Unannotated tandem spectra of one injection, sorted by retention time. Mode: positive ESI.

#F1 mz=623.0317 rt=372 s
	289.930; 5
	331.943; 8
	351.950; 6
	353.947; 4
	373.956; 4
	393.964; 16
	413.971; 9
	415.966; 10
	455.983; 13
	457.980; 5
	475.990; 15
	477.985; 29
	540.004; 83
	541.007; 10
	558.016; 26
	623.033; 100

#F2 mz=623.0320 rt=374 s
	289.930; 5
	331.944; 8
	351.951; 6
	393.963; 14
	413.970; 11
	415.966; 11
	455.983; 14
	457.978; 4
	475.989; 16
	477.986; 28
	540.004; 76
	541.007; 8
	558.016; 23
	623.032; 100

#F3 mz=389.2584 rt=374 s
	81.035; 9
	84.926; 16
	131.058; 6
	133.072; 6
	144.055; 7
	149.110; 6
	159.093; 6
	163.089; 6
	171.012; 8
	181.968; 6
	195.047; 7
	211.044; 5
	283.263; 6
	327.217; 7
	328.228; 6
	329.233; 6
	331.199; 6
	333.152; 5
	343.185; 12
	349.265; 10
	371.181; 31
	371.247; 100
	372.186; 6
	372.250; 18
	373.258; 10
	387.171; 8
	387.214; 25
	389.259; 11

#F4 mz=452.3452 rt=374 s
	96.972; 3
	107.990; 5
	108.975; 16
	119.992; 2
	126.003; 33
	134.994; 3
	136.973; 5
	138.005; 3
	146.994; 3
	153.007; 2
	164.023; 28
	165.008; 10
	182.036; 32
	183.043; 3
	280.287; 4
	358.278; 3
	376.290; 24
	377.295; 4
	387.213; 5
	405.225; 9
	406.228; 3
	414.306; 3
	423.237; 3
	432.318; 100
	433.321; 24
	434.333; 86
	435.337; 20
	436.341; 3

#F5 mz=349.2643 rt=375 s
	81.034; 4
	95.052; 6
	107.055; 6
	109.034; 15
	119.057; 6
	121.072; 7
	123.052; 100
	124.055; 8
	133.074; 6
	135.054; 11
	135.089; 5
	137.069; 9
	147.090; 4
	149.071; 4
	149.106; 5
	151.086; 4
	159.093; 4
	161.108; 4
	165.103; 3
	179.121; 66
	180.125; 7
	233.176; 3
	275.186; 7
	293.198; 79
	294.203; 14
	307.215; 6
	331.252; 8
	349.264; 78

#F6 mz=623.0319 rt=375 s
	289.930; 5
	331.943; 8
	351.951; 6
	393.964; 15
	413.971; 11
	415.967; 9
	455.984; 15
	457.977; 5
	475.989; 16
	477.986; 30
	478.985; 4
	540.004; 81
	541.006; 9
	558.014; 25
	623.032; 100

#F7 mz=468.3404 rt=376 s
	75.007; 3
	98.952; 13
	129.977; 2
	142.001; 3
	154.986; 10
	172.998; 5
	294.303; 100
	295.306; 22
	296.312; 3
	312.314; 27
	313.319; 6
	327.315; 4
	392.286; 8
	425.295; 5
	426.298; 3
	448.313; 6
	449.316; 3
	466.325; 9

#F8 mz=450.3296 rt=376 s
	96.972; 3
	107.990; 3
	108.974; 5
	119.992; 2
	126.003; 8
	134.994; 4
	136.973; 2
	164.024; 8
	165.007; 5
	182.035; 9
	280.287; 4
	358.279; 3
	376.290; 28
	377.294; 7
	414.308; 2
	432.318; 100
	433.321; 28
	434.332; 13
	435.336; 3

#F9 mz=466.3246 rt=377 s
	98.952; 2
	154.985; 6
	294.303; 100
	295.306; 26
	296.310; 2
	312.315; 26
	313.318; 7
	392.285; 6
	448.312; 6
	466.325; 10

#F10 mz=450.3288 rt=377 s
	96.972; 3
	107.991; 4
	108.975; 4
	119.994; 3
	126.003; 10
	134.994; 3
	136.973; 2
	164.024; 7
	165.009; 5
	182.036; 10
	280.285; 3
	358.277; 4
	371.180; 2
	376.290; 29
	377.294; 6
	414.307; 2
	432.318; 100
	433.322; 29
	434.331; 10
	435.335; 2

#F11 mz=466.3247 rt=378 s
	84.046; 2
	98.952; 2
	154.985; 6
	294.303; 100
	295.306; 27
	296.311; 2
	312.314; 24
	313.318; 6
	392.285; 5
	448.314; 5
	466.325; 8

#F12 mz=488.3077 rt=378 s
	120.938; 5
	145.973; 4
	165.068; 4
	176.970; 45
	194.982; 7
	294.302; 3
	312.316; 2
	365.291; 6
	427.253; 10
	428.258; 4
	429.269; 2
	445.263; 100
	446.267; 21
	447.275; 7
	461.231; 3
	479.237; 3
	485.312; 2
	488.308; 7

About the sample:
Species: Sarcophyton trocheliophorum
Acquired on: maXis
Preparation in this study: Dried coral extracted with dichloromethane-methanol (1:1); reverse phase C18 LC, ESI positive, maXis QTOF; technical replicates and duplicate injections; internal standard added.
Extract: dichloromethane-methanol (1:1)
Setting: West Channel
Latitude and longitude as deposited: 7.54 N, 134.47 E
Method: C18 reverse phase, ESI positive, maXis
Material: soft coral crude extract
Data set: Sarcophyton coral samples from Palau
MassIVE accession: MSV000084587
